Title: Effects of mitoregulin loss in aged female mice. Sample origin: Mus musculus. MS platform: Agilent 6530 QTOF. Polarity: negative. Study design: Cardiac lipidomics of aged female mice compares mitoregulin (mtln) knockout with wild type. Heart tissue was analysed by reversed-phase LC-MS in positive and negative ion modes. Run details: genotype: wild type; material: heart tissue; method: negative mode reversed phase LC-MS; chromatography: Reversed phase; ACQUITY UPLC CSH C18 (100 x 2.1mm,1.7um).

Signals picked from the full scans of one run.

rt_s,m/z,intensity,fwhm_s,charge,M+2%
121,552.3,1.2e3,14,1,-
127,188.1,8.3e2,14,-,-
127,325.2,5.9e2,13,-,-
128,279.2,2.7e3,16,1,-
129,468.3,1.8e3,14,1,-
129,144.1,1.3e3,14,-,-
129,388.3,6.7e2,11,-,-
140,621.3,8.5e2,14,1,-
141,585.3,7.7e3,14,1,9
144,540.3,4.4e4,12,1,4
146,347.2,1.1e4,11,1,11
146,301.2,1.2e3,14,1,-
147,452.3,1.3e3,13,1,-
151,301.2,6.7e2,11,-,-
152,255.2,2.1e3,14,1,-
152,299.3,6.2e2,21,-,-
153,444.3,1.7e3,14,-,-
154,573.4,6.2e3,12,1,-
154,485.3,5.8e3,14,1,-
155,566.3,3.5e3,13,-,-
159,567.3,1.1e3,14,-,-
163,144.1,2.8e3,14,-,-
164,470.3,4.1e3,12,1,-
164,188.1,1.4e3,16,-,-
164,424.3,6.6e2,14,-,-
164,281.2,6.0e3,14,1,-
165,327.3,1.3e3,14,-,-
170,473.3,4.0e3,14,1,-
174,390.3,7.4e2,9,-,-
174,554.3,7.6e2,12,1,-
181,316.7,7.3e2,37,-,-
184,461.3,6.9e2,12,-,-
201,126.9,4.1e3,33,-,-
204,301.2,7.0e2,9,-,-
206,489.3,8.1e2,11,1,-
210,568.4,1.2e5,11,1,4
210,1091.7,2.1e3,9,1,19
211,451.2,7.9e2,9,-,-
216,480.3,4.6e3,10,-,-
216,283.3,1.0e3,11,-,-
216,472.4,9.8e2,9,-,-
218,481.3,1.2e3,10,-,-
220,227.2,2.7e3,8,1,-
221,671.3,6.7e2,6,-,-
221,681.3,3.6e3,7,1,8
221,698.3,9.1e2,6,1,-
223,377.3,9.5e2,21,-,-
225,341.3,1.7e3,6,1,-
226,655.4,8.0e2,6,-,-
227,327.2,1.4e4,8,1,3
227,667.3,8.8e2,7,1,-
228,475.3,4.9e3,8,1,-
231,375.2,4.2e3,7,1,-
232,465.3,1.2e3,10,1,-
233,365.2,6.2e2,6,-,-
234,375.3,2.8e3,6,1,-
234,667.5,8.9e2,7,1,-
235,464.3,1.4e3,6,-,-
236,303.2,8.5e3,6,1,-
237,582.4,9.4e2,7,-,-
242,279.2,4.1e3,6,1,-
243,329.2,1.6e3,5,1,19
246,709.3,1.4e3,5,1,-
248,359.2,1.2e3,5,-,-
250,643.3,1.8e3,6,1,-
250,242.2,9.7e2,6,-,-
252,419.2,1.2e4,5,1,8
254,372.3,8.1e2,6,-,-
255,669.3,2.3e3,6,1,-
261,449.2,7.0e2,7,1,-
262,419.2,5.2e3,6,1,-
263,739.4,1.9e3,4,1,-
264,465.3,1.5e4,9,1,10
264,384.3,9.1e2,7,-,-
264,477.3,7.4e2,9,-,-
265,113.0,1.1e3,31,-,-
265,301.2,9.3e2,8,-,-
265,505.3,6.9e2,4,-,-
265,587.5,6.1e2,5,-,-
265,255.2,3.4e4,7,1,2
265,377.3,4.3e3,6,1,11
265,311.2,1.2e3,6,-,-
265,447.3,9.3e2,5,-,-
265,124.0,7.4e2,6,-,-
265,540.3,6.4e2,4,-,-
266,126.9,1.7e4,17,-,-
266,325.2,1.3e3,6,-,-
266,511.5,1.2e3,7,1,-
267,331.3,2.3e3,5,1,-
267,339.2,7.6e2,6,-,-
267,459.2,5.4e2,9,-,-
267,613.5,1.7e3,4,1,-
270,739.4,1.6e3,5,-,-
271,281.2,6.7e3,6,1,-
271,1075.5,1.3e3,4,1,-
271,395.3,7.4e2,9,-,-
272,479.3,9.0e2,6,1,-
272,639.6,8.9e2,5,1,-
273,393.3,1.6e3,6,1,-
273,723.6,1.3e3,5,1,-
